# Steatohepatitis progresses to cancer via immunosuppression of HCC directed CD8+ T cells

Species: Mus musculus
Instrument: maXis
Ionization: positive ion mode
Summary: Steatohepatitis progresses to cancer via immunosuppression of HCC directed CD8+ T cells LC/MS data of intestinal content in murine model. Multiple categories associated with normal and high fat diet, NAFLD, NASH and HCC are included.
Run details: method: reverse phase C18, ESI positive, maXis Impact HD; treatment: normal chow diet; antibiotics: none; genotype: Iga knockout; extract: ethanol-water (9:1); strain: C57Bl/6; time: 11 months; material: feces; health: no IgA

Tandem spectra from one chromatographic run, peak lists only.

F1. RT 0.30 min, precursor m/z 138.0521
        Mass      rel_int
=========================
     77.9362            3
     93.0430            9
     94.0372            6
     95.0586           13
    103.0278            3
    105.0624            5
    108.0708            2
    110.0347            5
    119.0338           20
    121.0120            4
    121.0388           92
    122.0445            3
    130.0859            3
    138.0501          100

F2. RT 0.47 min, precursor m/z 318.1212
        Mass      rel_int
=========================
     84.0801            3
    123.0419            4
    129.1015            3
    132.1005            4
    136.0751           18
    137.0452          100
    138.0467            8
    147.1207            4
    165.0547           25
    182.0811           67
    183.0823            7
    189.1225            8
    316.1382           23
    316.1908            3

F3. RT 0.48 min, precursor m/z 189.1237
        Mass      rel_int
=========================
     86.0947           71
    102.0540            4
    118.0848           25
    128.0717            7
    132.1011            8
    134.0380            4
    142.1223            6
    143.1198            5
    144.1034            8
    148.0613            4
    158.1022            4
    171.1110            9
    172.0586            6
    189.1248          100

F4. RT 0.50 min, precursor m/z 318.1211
        Mass      rel_int
=========================
     86.0935            5
    119.0467            7
    123.0431            8
    132.0992            8
    136.0766           16
    137.0456          100
    138.0492           12
    143.1173            5
    147.0435            5
    147.0759            5
    165.0555           19
    182.0822           67
    183.0844            9
    316.1383           14

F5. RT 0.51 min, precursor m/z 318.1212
        Mass      rel_int
=========================
     86.0939            6
    119.0477            3
    123.0425            8
    132.1037            8
    136.0748           17
    137.0456          100
    138.0473            6
    147.0450            3
    147.0746            4
    165.0555           21
    182.0818           78
    183.0873            5
    228.0790            3
    316.1381           17

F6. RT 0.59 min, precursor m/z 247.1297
        Mass      rel_int
=========================
     84.0778            6
     86.0952          100
     87.0991            7
    118.0828           11
    131.0583            9
    132.1014           15
    171.1106            5
    183.1124           11
    200.1275           26
    204.0839            6
    228.1292           28
    229.1205           25
    230.1118            5
    247.1313           84

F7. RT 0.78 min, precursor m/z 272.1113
        Mass      rel_int
=========================
     84.0795           11
    116.0706           11
    131.0812           21
    137.0442           18
    140.0710           10
    156.0861            9
    159.0793           16
    159.1087            9
    171.1492           15
    212.7653           11
    238.1298           12
    254.1078           11
    256.1345           10
    272.1134          100

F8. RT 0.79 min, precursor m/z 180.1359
        Mass      rel_int
=========================
     86.0955           47
    103.0377            9
    118.0259           11
    120.0861            9
    123.0423           10
    129.1016           27
    130.0846           21
    135.0666           11
    147.0425           10
    147.1114           69
    157.0903            9
    160.9497           13
    175.1178           28
    180.1384          100

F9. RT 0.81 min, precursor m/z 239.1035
        Mass      rel_int
=========================
     86.0949           18
    112.1460            8
    119.0537            9
    123.0431           14
    129.1017           12
    136.0769          100
    140.0306            9
    160.0905            8
    163.0915           10
    165.0585           12
    182.0817           23
    193.0934           13
    195.1342            8
    239.1052           66

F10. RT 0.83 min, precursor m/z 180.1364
        Mass      rel_int
=========================
     84.0787           63
     86.0953           68
     95.9724           14
     98.9758           16
    113.9889           16
    129.1015           36
    130.0880           55
    136.0768           55
    145.0489           17
    147.1148          100
    156.1109           18
    165.0506           23
    175.1185           34
    180.1364           61

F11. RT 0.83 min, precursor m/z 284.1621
        Mass      rel_int
=========================
     85.0260            5
     88.1100            4
    116.0686            8
    135.0308            6
    141.1002           13
    152.0565          100
    153.0428           14
    169.0954           23
    170.1028            5
    196.0949            6
    213.1224           13
    233.1284            4
    267.1175            5
    284.1617           20

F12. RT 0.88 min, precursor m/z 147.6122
        Mass      rel_int
=========================
     75.0423            6
     81.0319            7
     84.0457            6
     84.0779            7
    100.0732           16
    107.0489          100
    112.1167            7
    120.0796           38
    121.0642            9
    128.9995            6
    129.1373            7
    130.0836            7
    131.0876            7
    139.0997           39

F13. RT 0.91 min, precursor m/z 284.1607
        Mass      rel_int
=========================
    106.9008            4
    116.0673            6
    120.0851            4
    141.1020           18
    152.0559          100
    153.0408           15
    166.0839            5
    169.0969           29
    178.0950            3
    213.1240           26
    214.1391            4
    225.1283            5
    265.2523            4
    284.1632           28

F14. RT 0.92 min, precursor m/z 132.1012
        Mass      rel_int
=========================
     84.9564            7
     86.0947           70
     88.0382            4
    103.0503           18
    113.9383            4
    132.1006          100

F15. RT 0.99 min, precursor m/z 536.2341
        Mass      rel_int
=========================
    120.0802           38
    121.0841            3
    137.0457           15
    166.0860          100
    167.0886           12
    269.0854            4
    272.1114            3
    284.1012            2
    284.1617            4
    286.1326            2
    369.1198            3
    533.2933            4

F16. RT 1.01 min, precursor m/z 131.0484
        Mass      rel_int
=========================
     84.0427            5
     84.0818            7
     84.9577            7
     86.0952           49
     88.9554            6
     98.9601            5
    103.0521          100
    113.0652            7
    131.0475           36

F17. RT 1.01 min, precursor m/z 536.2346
        Mass      rel_int
=========================
    120.0802           36
    121.0836            4
    131.0459            2
    137.0459           17
    166.0859          100
    167.0911            5
    168.0894            4
    269.0939            3
    284.1582            2
    369.1140            5
    533.2482            2

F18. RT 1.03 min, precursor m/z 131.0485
        Mass      rel_int
=========================
     77.0362            7
     84.0796            9
     84.9564           12
     86.0943           20
    103.0522          100
    104.0562            8
    128.9933            7
    131.0490           92

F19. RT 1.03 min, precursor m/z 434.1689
        Mass      rel_int
=========================
    137.0453          100
    138.0490            6
    166.0879            3
    269.0895           21
    270.0892            2
    432.2068            2
    432.2496            4

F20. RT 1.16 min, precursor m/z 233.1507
        Mass      rel_int
=========================
     86.0907           13
    114.0389            6
    132.1005           13
    143.1201            7
    150.9761            6
    151.0360            6
    155.0835            6
    160.0955            9
    169.0558            6
    185.0865            7
    187.1427           11
    215.0961           10
    215.1391           11
    233.1519          100

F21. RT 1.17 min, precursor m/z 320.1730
        Mass      rel_int
=========================
     86.0948            9
    112.0876            6
    120.0791            9
    175.1194            8
    185.1313            7
    201.1265            6
    233.1280           17
    261.1250           58
    262.1278            6
    263.1353            9
    303.1477            6
    305.1668           10
    318.1647            7
    320.1724          100

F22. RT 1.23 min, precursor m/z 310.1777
        Mass      rel_int
=========================
     81.0688           13
     84.0415           17
    120.0783           15
    166.0852           34
    167.0870           16
    182.0806           56
    195.1135           15
    213.1235           97
    245.2223           15
    247.2427           24
    263.2408           12
    265.2543           12
    293.1065           31
    310.1776          100

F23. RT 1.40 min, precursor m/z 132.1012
        Mass      rel_int
=========================
     84.9587            8
     86.0946           76
    103.0480            5
    104.9963            4
    113.9650            5
    115.0386            3
    132.1018          100

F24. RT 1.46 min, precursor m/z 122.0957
        Mass      rel_int
=========================
     79.0530            3
    105.0253            4
    105.0674           82
    106.0732            5
    106.9308            3
    117.0973            3
    122.0956          100

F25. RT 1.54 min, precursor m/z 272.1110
        Mass      rel_int
=========================
     84.0778            7
     86.0946           10
    110.0741            7
    127.0918            8
    129.1031           13
    155.0826            9
    157.1337           14
    161.0871            9
    171.1146            7
    173.0936           14
    185.1247           10
    225.1329           10
    253.1364            8
    272.1123          100

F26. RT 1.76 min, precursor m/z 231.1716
        Mass      rel_int
=========================
     85.0264            3
     86.0949           96
     87.0984            5
    118.0858            3
    185.1664            4
    231.1719          100

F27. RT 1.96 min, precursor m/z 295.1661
        Mass      rel_int
=========================
     84.0797            7
     86.0948          100
     87.0972           12
    110.0688            3
    120.0795           13
    123.0421            3
    129.1025            8
    136.0747           11
    165.0533            7
    166.0867            5
    182.0813           20
    223.1053            3
    249.1626            3
    295.1669           54

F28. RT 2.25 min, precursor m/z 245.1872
        Mass      rel_int
=========================
     86.0949          100
     87.0985            6
    132.1021            5
    199.1804            3
    245.1877           90

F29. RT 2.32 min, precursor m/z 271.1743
        Mass      rel_int
=========================
     84.0788            7
    107.0489           29
    112.1119           11
    150.0682           26
    151.0717            7
    155.1174           21
    159.1154            8
    163.0761           11
    165.0913           24
    189.1317           25
    191.0704          100
    192.0732           16
    229.2049           12
    271.1736           20

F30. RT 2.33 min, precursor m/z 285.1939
        Mass      rel_int
=========================
     84.0795            9
     86.0938          100
     87.0990           10
    110.0695           13
    120.0766           23
    129.1037           17
    132.1010           13
    146.0618           10
    157.1342           16
    185.1280           21
    189.0739           16
    255.1431           29
    270.1865           10
    285.1899           31

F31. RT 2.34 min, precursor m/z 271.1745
        Mass      rel_int
=========================
    107.0480           22
    112.1122           13
    129.1398           10
    150.0674           19
    155.1189           14
    163.0739            7
    165.0914           21
    166.0938            5
    189.1329           19
    191.0714          100
    192.0748           18
    206.1187            6
    229.2029           13
    271.1740           25

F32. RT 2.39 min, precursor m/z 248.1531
        Mass      rel_int
=========================
     84.0797            4
    112.1107            5
    119.0481            7
    120.0788            7
    129.1391            5
    155.1175           20
    182.0716            3
    212.1759            5
    225.0922           63
    226.0947           14
    229.2034           30
    230.2051            5
    240.1413            5
    248.1527          100

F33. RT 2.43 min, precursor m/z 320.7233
        Mass      rel_int
=========================
     86.0946           21
    116.0698           15
    120.0792           24
    129.1019          100
    143.1188           48
    147.1103           18
    157.0972           44
    157.1330           11
    166.0856           43
    171.1120           23
    191.0842           22
    244.1665           47
    303.1383           17
    319.1759           13

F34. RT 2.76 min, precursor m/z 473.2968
        Mass      rel_int
=========================
     86.0951           41
    129.1020            6
    187.1077            7
    199.1816           38
    213.1200           10
    227.1767           61
    228.1804            8
    247.1294           72
    248.1295            6
    255.1042           11
    340.2610           25
    360.2141            8
    471.2739           13
    473.2981          100

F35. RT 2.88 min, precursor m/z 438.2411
        Mass      rel_int
=========================
     86.0947           14
    120.0813            5
    147.0446           25
    201.0550            5
    204.1034           22
    215.1395            7
    229.1563            9
    275.1761            5
    292.2044           28
    293.2073            3
    323.0935            5
    436.2051            6
    436.2405            5
    438.2420          100

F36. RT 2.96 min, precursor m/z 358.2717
        Mass      rel_int
=========================
     86.0953          100
    116.0708           10
    120.0795            9
    129.0662            5
    187.1468            5
    199.1803           74
    200.1854           12
    215.1245            6
    227.1389            6
    227.1773           71
    228.1836           13
    243.1166            9
    245.1866           18
    358.2729           57

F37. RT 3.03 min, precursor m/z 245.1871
        Mass      rel_int
=========================
     84.0787            6
     86.0942           49
     95.0569            4
    132.1008           10
    134.0237            4
    160.0974            4
    175.0754            5
    199.0778            4
    203.0783            5
    216.0908            4
    216.1328            4
    234.0957            4
    239.1137            4
    245.1877          100

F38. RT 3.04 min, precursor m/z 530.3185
        Mass      rel_int
=========================
     86.0938           79
    136.0742           49
    143.1172           35
    157.1069           23
    171.1149           39
    201.1232           25
    213.1237           58
    284.1991           66
    360.2088           37
    397.2801           46
    527.8007           28
    528.2870           45
    528.3315           28
    530.3195          100

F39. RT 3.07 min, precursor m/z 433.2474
        Mass      rel_int
=========================
     86.0948          100
    116.0723           45
    129.1046           96
    146.0971           74
    155.0773           51
    159.0921           83
    173.1289           50
    201.1225           56
    231.1714           79
    244.1293           54
    423.7421           52
    431.1653           49
    431.2392           66
    431.2728           69

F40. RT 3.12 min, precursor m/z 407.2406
        Mass      rel_int
=========================
     86.0943           31
    116.0687           12
    120.0818           16
    128.1056           78
    215.1419           12
    230.1404           16
    245.1917           29
    287.1969          100
    323.1977           16
    371.2221           16
    405.1861           20
    405.2728           17
    405.7040           20
    407.2380           91

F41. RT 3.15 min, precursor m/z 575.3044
        Mass      rel_int
=========================
     86.0946           41
    120.0805           45
    129.1028           41
    136.0760           21
    201.1241           20
    213.1221           21
    357.2145           22
    510.2560           20
    572.2925           39
    572.3401           30
    573.2810           39
    573.3300           40
    573.3612           32
    575.3055          100

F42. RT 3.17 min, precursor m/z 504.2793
        Mass      rel_int
=========================
     84.0805           55
     86.0947           69
    120.0791           43
    129.1025           58
    136.0752           46
    162.0890           31
    187.1071           42
    197.1262           27
    215.1424           40
    229.1295           28
    390.2374           32
    502.2642           52
    502.3236           36
    504.2762          100

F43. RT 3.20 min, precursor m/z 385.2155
        Mass      rel_int
=========================
     86.0939           19
    120.0779           17
    149.0603           12
    180.1048           24
    220.1327           65
    221.1404           12
    235.1233           13
    237.1566           31
    238.1666           12
    303.1696           15
    357.1942           11
    383.1609           11
    383.2024           27
    385.2170          100

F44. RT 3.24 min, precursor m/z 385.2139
        Mass      rel_int
=========================
    130.0663           26
    156.0783           36
    171.1105           23
    180.1022           39
    189.1231           27
    207.0851           24
    220.1331          100
    237.1620           55
    281.0857           26
    350.6955           24
    351.1764           29
    383.2148           35
    383.2499           24
    385.2163           68

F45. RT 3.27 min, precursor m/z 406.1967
        Mass      rel_int
=========================
     86.0946           24
    110.0697           17
    120.0802           17
    136.0746           28
    199.1303           14
    217.1331           17
    237.1249          100
    265.1182           16
    295.1787           20
    303.1462           34
    395.2205           18
    404.1357           14
    404.2122           36
    406.1960           43

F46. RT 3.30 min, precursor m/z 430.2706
        Mass      rel_int
=========================
     84.0772           22
     86.0949           81
    120.0790           30
    166.0889           44
    187.1080           19
    188.0717           20
    199.1790           31
    227.1765           19
    235.1099           23
    243.1408           23
    245.1881           29
    347.7270           35
    428.2551           36
    430.2703          100

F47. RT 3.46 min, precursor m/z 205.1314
        Mass      rel_int
=========================
     85.0273            5
     93.0492            6
     98.9734            5
    106.0350            6
    121.0269           13
    168.1433            5
    168.8965            4
    171.0331            6
    178.1277           19
    183.0267            7
    203.0511            9
    205.1286          100

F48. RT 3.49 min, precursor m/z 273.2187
        Mass      rel_int
=========================
     86.0948           72
    102.0539            7
    139.0530            5
    142.0885            4
    160.1328          100
    199.1070            4
    199.1791           13
    214.0290            5
    237.1658           14
    240.8214            5
    249.1447            5
    252.9070            6
    255.1750            8
    273.2195           89

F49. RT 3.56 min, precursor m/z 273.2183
        Mass      rel_int
=========================
     86.0948           53
     87.0975           15
    121.0630            8
    142.0433           11
    154.0110            6
    160.1328           91
    161.1292            8
    176.1406            8
    201.1431            7
    227.0829            6
    227.1780            7
    240.0757            7
    257.1824            6
    273.2202          100

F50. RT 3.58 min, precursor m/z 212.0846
        Mass      rel_int
=========================
     84.0796            6
    119.0831            8
    148.0785            9
    149.1266            7
    150.0551            6
    166.1201            6
    170.1263            7
    179.1485           16
    193.1231            6
    194.0805            8
    195.1206           11
    198.0844            5
    205.0149            7
    212.0836          100

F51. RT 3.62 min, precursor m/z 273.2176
        Mass      rel_int
=========================
     86.0936           84
    160.1360           85
    164.0669           12
    179.0872           12
    187.0387           13
    194.0732           15
    199.1856           13
    204.0412           13
    217.0356           15
    218.1168           12
    218.1902           13
    246.1183           12
    256.1593           15
    273.2211          100

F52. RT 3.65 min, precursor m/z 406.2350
        Mass      rel_int
=========================
     86.0951           28
    112.1096           23
    159.0839           15
    163.0426           14
    169.1344           31
    213.1599           78
    233.0408           15
    241.1564           83
    242.1631           17
    305.1749           23
    355.1149           37
    373.1301           16
    404.2358           24
    406.2387          100

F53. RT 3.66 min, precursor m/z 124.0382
        Mass      rel_int
=========================
     80.0492           10
     81.0538            5
     83.0631            4
    124.0378          100

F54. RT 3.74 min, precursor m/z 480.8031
        Mass      rel_int
=========================
     86.0930           42
     89.0584           95
    133.0840          100
    155.1036           40
    177.1122           38
    199.1242           29
    221.1376           45
    243.1543           28
    265.1696           34
    472.2942           23
    472.7882           21
    478.2349           25
    479.2662           33
    480.7979           21

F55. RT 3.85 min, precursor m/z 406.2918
        Mass      rel_int
=========================
     86.0962           12
    120.0771           14
    129.0682           10
    153.9916           10
    201.1635            9
    345.1275            9
    370.2913           17
    371.2504           10
    388.2523           13
    388.2897           43
    389.2665            9
    389.2907           13
    404.2165           12
    406.2961          100

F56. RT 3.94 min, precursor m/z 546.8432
        Mass      rel_int
=========================
     84.0796           11
     89.0583           86
    124.0803           19
    133.0856          100
    176.1085           10
    177.1112           55
    188.1046           10
    199.1250           24
    221.1376           42
    232.1289           10
    243.1547           20
    265.1655           12
    538.3241           26
    546.8488           56

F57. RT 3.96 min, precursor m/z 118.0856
        Mass      rel_int
=========================
    114.9509            5
    118.0850          100

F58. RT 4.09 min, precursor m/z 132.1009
        Mass      rel_int
=========================
     86.0944           79
    103.0562            4
    113.9630            5
    132.1001          100

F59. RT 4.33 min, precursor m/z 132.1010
        Mass      rel_int
=========================
     86.0946           79
     87.0977           11
     88.9948            6
     90.0523            4
    132.1012          100

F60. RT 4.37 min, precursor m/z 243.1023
        Mass      rel_int
=========================
    105.0679           11
    107.0257            6
    107.0485           63
    108.0529            6
    123.0155            6
    123.0424           96
    124.0488           16
    133.0269            8
    133.0636          100
    134.0663           13
    181.0081            5
    207.1734            5
    226.9979            5
    243.1033          100

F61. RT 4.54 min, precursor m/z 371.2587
        Mass      rel_int
=========================
    107.0858           18
    141.0725           19
    159.1170           20
    161.1332           40
    173.0992           18
    207.1381           20
    235.1439           17
    237.1659           17
    265.1274           19
    295.0848           18
    353.2349           29
    355.2646           30
    369.2373           23
    371.2606          100

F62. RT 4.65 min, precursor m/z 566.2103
        Mass      rel_int
=========================
    353.2483            8
    371.2599           11
    373.2727            9
    409.2076           13
    427.2171           45
    428.2187           15
    445.2292           58
    446.2310           14
    463.2397           12
    525.1829           28
    543.1917          100
    544.1982           20
    563.3501           14
    564.3201           11

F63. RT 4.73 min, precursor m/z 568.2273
        Mass      rel_int
=========================
    393.2108           27
    411.2222           53
    412.2268           16
    429.2340           30
    447.2461           34
    448.2434           10
    465.2596            9
    509.1961           10
    527.2018           64
    528.2059           19
    543.1958            6
    545.2110          100
    546.2116           22
    547.2169           12

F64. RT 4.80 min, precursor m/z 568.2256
        Mass      rel_int
=========================
    393.2105           34
    411.2215           53
    412.2247           15
    429.2335           37
    430.2334           12
    447.2425           34
    448.2487            9
    509.1886           21
    510.1853            6
    527.2003           74
    528.1987           26
    545.2096          100
    546.2141           26
    547.2137           16

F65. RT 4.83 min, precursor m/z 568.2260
        Mass      rel_int
=========================
    393.2106           14
    394.2136            8
    411.2217           38
    412.2189            7
    429.2325           23
    430.2345            7
    447.2440           20
    448.2472            7
    465.2515            7
    527.1993           43
    528.2010            9
    545.2104          100
    546.2126           14
    547.2094            9

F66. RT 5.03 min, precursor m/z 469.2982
        Mass      rel_int
=========================
    159.1168           34
    355.2645           74
    373.2781           38
    410.2598           75
    410.7666           34
    419.2656           98
    419.7694           31
    429.2335           67
    446.2781           35
    447.2419           89
    448.7821           34
    457.7911          100
    458.2916           48
    465.2519           83

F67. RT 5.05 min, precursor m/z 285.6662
        Mass      rel_int
=========================
    164.0826           16
    171.0849           16
    206.1154           50
    215.1206           65
    216.1229           15
    224.1272          100
    233.1342           57
    242.1346           49
    251.1421           36
    254.1482           25
    260.1465           49
    263.1546           27
    272.1545           50
    274.1556           21

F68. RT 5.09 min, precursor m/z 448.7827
        Mass      rel_int
=========================
    295.2500           35
    355.2647           52
    356.2684           30
    373.2719           48
    391.2875           30
    401.2537           51
    411.2259           31
    428.2658           30
    429.2309           42
    430.2465           37
    438.2790           33
    445.2320           31
    446.2809           32
    447.2437          100

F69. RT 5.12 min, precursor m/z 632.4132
        Mass      rel_int
=========================
    135.1155           20
    355.2616          100
    356.2703           32
    371.2688           17
    373.2784           59
    411.2231           23
    429.2194           17
    445.2271           42
    447.2419           32
    463.2375           22
    465.2563           33
    481.2390           29
    630.3819           17
    632.4189           55

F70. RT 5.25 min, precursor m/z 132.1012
        Mass      rel_int
=========================
     86.0946           88
     87.0998           12
    113.0306            8
    113.9544            5
    130.0873            3
    132.1013          100

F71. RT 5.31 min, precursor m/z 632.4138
        Mass      rel_int
=========================
    159.1196            9
    355.1565            4
    355.2622           20
    373.2849            4
    411.2161            7
    429.2355           13
    430.2420            7
    447.2433           31
    448.2476           12
    465.2491           11
    492.2260            3
    605.4231            7
    630.2307            4
    632.4146          100

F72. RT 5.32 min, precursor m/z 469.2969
        Mass      rel_int
=========================
    147.1137           21
    355.2594           23
    411.2275           18
    429.2356           32
    431.2777           39
    437.2716           49
    437.7778           42
    438.2881           21
    446.2809          100
    446.7846           32
    447.2444           99
    448.2435           33
    457.7819           26
    466.3005           17

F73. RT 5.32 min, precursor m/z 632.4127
        Mass      rel_int
=========================
    223.1522           16
    355.2634           22
    374.2741           14
    429.2354           23
    430.7474           12
    447.2481           48
    487.2833           12
    605.9084           13
    614.4063           16
    629.1721           15
    629.2736           20
    630.3686           24
    630.4081           12
    632.4070          100

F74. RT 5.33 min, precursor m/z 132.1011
        Mass      rel_int
=========================
     86.0947          100
     87.0986           10
     97.0245            4
    111.0063            3
    132.1004           83

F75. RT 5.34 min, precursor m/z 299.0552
        Mass      rel_int
=========================
     84.0408            6
    131.0814            7
    142.1230            8
    228.0544            9
    229.0478            7
    254.1862            8
    259.0131            7
    269.0421           14
    271.0576           10
    283.1676            6
    288.2065            6
    296.8480            9
    297.1483            7
    299.0571          100

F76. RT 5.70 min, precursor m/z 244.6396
        Mass      rel_int
=========================
    131.0840            7
    159.1201           11
    169.0689            9
    170.0791           12
    174.0829           15
    206.1109           14
    210.0705            8
    215.1258           21
    224.1260           43
    232.9281           10
    233.1294           76
    234.1357           16
    235.1347            9
    242.1351          100

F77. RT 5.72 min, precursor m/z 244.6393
        Mass      rel_int
=========================
    143.0843           12
    145.1029            9
    147.1197           10
    170.0824            9
    172.9789            7
    184.0877            7
    206.1084           17
    215.1198           13
    224.1273           21
    233.1310           51
    241.1300           11
    241.1931            7
    242.1365          100
    243.1391            7

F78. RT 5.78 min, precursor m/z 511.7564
        Mass      rel_int
=========================
    147.1177            6
    177.1674            9
    185.0163            6
    201.1700            7
    279.0426           13
    481.0902           15
    491.2413           10
    491.7387           15
    500.2475          100
    500.7492           45
    501.2483           12
    501.7527           12
    509.2967            9
    509.3515           13

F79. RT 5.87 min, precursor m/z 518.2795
        Mass      rel_int
=========================
    395.2306           17
    396.2349           12
    413.2386           53
    431.2440           68
    449.2545           37
    450.2551           17
    467.2688          100
    468.2743           32
    495.2629           68
    496.2630           28
    515.2973           15
    515.3354           15
    515.3643           15
    516.3760           14

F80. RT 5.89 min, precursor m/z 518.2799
        Mass      rel_int
=========================
    395.2313           32
    413.2390           67
    431.2566           32
    449.2508           89
    450.2595           41
    467.2665           59
    468.2655           27
    477.2529           32
    485.2646           23
    495.2635          100
    498.3160           21
    515.3539           40
    516.3165           24
    516.3510           27

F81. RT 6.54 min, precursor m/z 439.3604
        Mass      rel_int
=========================
    119.0881            5
    121.0982            4
    125.0977            6
    144.0904            7
    149.0957            6
    187.1443            5
    203.1385            4
    203.1814            6
    227.1748            4
    339.2343            5
    355.2578            4
    437.1964          100
    437.3373            9
    439.3591           15

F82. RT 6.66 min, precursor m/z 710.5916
        Mass      rel_int
=========================
    252.2641            3
    282.2800           10
    300.2893            6
    301.2917            2
    318.3013          100
    319.3053           21
    357.2821            3
    708.5051            3

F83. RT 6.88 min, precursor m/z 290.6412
        Mass      rel_int
=========================
     86.0939           63
    104.1069           74
    112.9932          100
    118.9179           46
    123.0779           28
    172.9494           46
    180.9610           72
    184.0741           72
    216.9874           37
    217.1440           30
    228.9807           35
    240.1139           33
    261.0989           45
    267.0960           29

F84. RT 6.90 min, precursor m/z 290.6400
        Mass      rel_int
=========================
    104.1048           67
    118.9202           42
    136.9297           48
    149.0165           49
    151.1090           40
    161.0663           37
    167.0452           43
    167.1537           50
    184.0768          100
    228.9771           58
    240.0980           57
    248.1483           41
    256.3146           37
    278.1425           40

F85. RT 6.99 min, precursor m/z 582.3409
        Mass      rel_int
=========================
     86.0958            6
    132.0435            6
    146.0597           39
    147.0629            4
    147.1154            6
    174.0544            8
    175.0579            8
    184.0737            5
    192.0664          100
    199.1486            5
    314.2165            5
    355.2632           28
    439.3483            7
    562.3719            6

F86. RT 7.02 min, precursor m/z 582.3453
        Mass      rel_int
=========================
    128.0507            4
    146.0598           30
    174.0528           17
    175.0572            5
    192.0659          100
    193.0656           13
    199.1461            6
    227.1837            5
    311.1811            5
    355.2624           23
    473.2055            6
    579.3710            4
    580.3770            5
    582.3395            5

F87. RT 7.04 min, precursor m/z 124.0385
        Mass      rel_int
=========================
     84.9577            5
     90.9437            6
    124.0389          100

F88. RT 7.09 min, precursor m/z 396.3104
        Mass      rel_int
=========================
    101.0506            7
    105.0698            7
    121.0979           10
    123.0770            6
    149.1352           10
    201.1717           10
    293.1362            7
    319.1974            7
    322.2549            7
    337.2780            7
    344.7215            7
    394.2424            7
    394.2735            9
    396.3140          100

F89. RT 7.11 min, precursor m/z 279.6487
        Mass      rel_int
=========================
     86.0940           23
    115.9768           14
    118.9178           24
    124.9994           62
    136.9299           11
    149.0137           13
    180.9565           27
    181.0197           15
    184.0755           83
    216.9718           12
    221.9834           13
    224.1013           14
    240.1005          100
    241.1007           13

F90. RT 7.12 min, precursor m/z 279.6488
        Mass      rel_int
=========================
     86.0940           22
    104.1073           20
    112.9895           11
    154.9427           13
    162.9470           11
    163.0183           10
    167.0383           11
    180.9549           12
    181.0265           20
    184.0727           85
    198.9669           10
    216.9804           10
    240.1005          100
    261.1480           13

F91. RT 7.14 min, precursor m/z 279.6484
        Mass      rel_int
=========================
     86.0942           26
    112.9878           11
    125.0004           39
    154.9447           10
    162.9466           10
    166.0668           11
    172.9521            9
    180.9554            9
    181.0269           35
    184.0737           71
    228.9821           16
    240.1004          100
    241.1031           20
    271.1448            9
